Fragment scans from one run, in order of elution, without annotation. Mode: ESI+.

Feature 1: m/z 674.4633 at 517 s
Peak m/z	intensity
184.073	0.65
219.175	0.10
220.176	0.10
265.273	0.11
267.122	0.74
268.124	0.18
321.242	0.11
323.186	1.00
324.194	0.16
379.246	0.28
415.177	0.36
416.178	0.13
433.187	0.54
434.194	0.17
471.237	0.39
489.245	0.28
527.300	0.27
528.302	0.12

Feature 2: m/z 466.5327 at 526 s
Peak m/z	intensity
98.984	0.05
109.099	0.05
121.066	0.06
124.090	0.06
135.124	0.10
161.131	0.05
188.066	0.05
210.197	0.06
222.055	0.05
242.281	0.06
309.182	0.05
323.314	0.06
365.264	0.06
383.318	0.06
449.262	0.05
452.359	0.05
464.343	0.05
466.534	1.00

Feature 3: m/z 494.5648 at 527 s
Peak m/z	intensity
97.100	0.06
150.052	0.06
184.075	0.11
185.078	0.06
198.217	0.07
199.052	0.06
242.285	0.11
264.290	0.05
270.312	0.06
293.173	0.07
314.165	0.06
327.149	0.08
350.743	0.06
401.271	0.06
403.384	0.06
437.480	0.05
465.443	0.07
494.566	1.00

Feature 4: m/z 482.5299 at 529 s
Peak m/z	intensity
103.118	0.11
109.084	0.12
132.106	0.12
192.119	0.13
226.254	0.23
227.252	0.12
239.156	0.13
246.154	0.14
249.157	0.11
258.282	0.13
261.188	0.12
282.311	0.13
325.366	0.13
387.248	0.12
464.510	0.26
464.543	0.16
480.548	0.27
482.528	1.00

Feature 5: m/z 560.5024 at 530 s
Peak m/z	intensity
124.090	0.11
125.002	0.11
142.049	0.11
147.130	0.10
165.133	0.11
184.074	0.10
195.015	0.10
202.135	0.10
259.101	0.11
270.275	0.20
275.234	0.14
298.311	0.12
307.221	0.12
395.198	0.10
397.371	0.12
517.308	0.10
539.801	0.10
560.500	1.00

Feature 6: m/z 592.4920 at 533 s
Peak m/z	intensity
104.104	0.18
109.082	0.12
119.013	0.15
124.995	0.13
184.073	0.31
206.097	0.13
270.286	0.13
281.065	0.12
289.242	0.13
290.084	0.15
298.312	0.81
299.318	0.20
306.242	0.13
321.210	0.22
347.301	0.13
498.316	0.13
590.449	0.33
592.496	1.00

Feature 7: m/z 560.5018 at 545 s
Peak m/z	intensity
84.963	0.03
106.086	0.03
118.085	0.03
119.087	0.02
125.064	0.03
137.098	0.02
197.010	0.03
210.135	0.03
240.098	0.03
301.210	0.03
370.381	0.03
423.380	0.08
517.326	0.06
517.375	0.02
518.321	0.04
544.697	0.03
558.499	0.02
560.501	1.00

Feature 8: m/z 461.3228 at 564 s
Peak m/z	intensity
101.065	0.14
123.076	0.12
124.081	0.15
125.098	0.16
133.099	0.14
137.056	0.15
141.105	0.15
149.082	0.15
157.075	0.24
167.075	0.15
303.874	0.18
319.170	0.17
355.273	0.14
393.275	0.15
413.144	0.16
417.336	0.16
448.386	0.16
461.321	1.00

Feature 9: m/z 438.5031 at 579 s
Peak m/z	intensity
83.052	0.05
97.069	0.06
110.104	0.06
125.095	0.06
137.097	0.05
158.100	0.06
159.089	0.05
162.964	0.06
226.246	0.05
227.246	0.05
294.320	0.11
296.318	0.05
298.273	0.12
340.317	0.06
397.347	0.06
421.366	0.06
435.375	0.06
438.504	1.00

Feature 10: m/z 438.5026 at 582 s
Peak m/z	intensity
85.102	0.07
123.121	0.08
132.104	0.06
137.059	0.06
190.099	0.07
196.993	0.07
203.188	0.08
226.257	0.10
240.193	0.07
242.288	0.08
268.263	0.07
294.317	0.06
298.268	0.06
299.273	0.05
311.219	0.08
398.183	0.06
435.237	0.07
438.503	1.00

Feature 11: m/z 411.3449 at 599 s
Peak m/z	intensity
79.056	0.11
86.099	0.11
122.110	0.14
123.119	0.11
135.075	0.11
139.112	0.12
150.030	0.11
153.099	0.16
169.152	0.11
172.117	0.12
177.161	0.11
184.076	0.19
222.183	0.10
236.116	0.11
270.287	0.13
301.139	0.16
392.381	0.13
411.343	1.00

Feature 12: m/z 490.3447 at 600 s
Peak m/z	intensity
120.082	0.12
121.071	0.07
165.117	0.06
166.085	0.09
250.072	0.11
305.131	0.67
306.136	0.10
347.234	0.06
361.193	1.00
362.195	0.22
363.197	0.10
417.253	0.37
418.259	0.22
431.319	0.06
464.438	0.06
473.321	0.14
487.369	0.07
488.359	0.06

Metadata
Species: Homo sapiens sputum microbiota with fermented food microbes
Instrument: maXis
Study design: Co-cultures of cystic fibrosis sputum samples with fermented food samples were grown in the WinCF system. Designs include fermented foods alone, sputum alone, sputum with food, and fermented foods at varying pH.
This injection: material: cystic fibrosis sputum; treatment: co-culture with fermented food FF10
Study: CF Sputum vs. Food
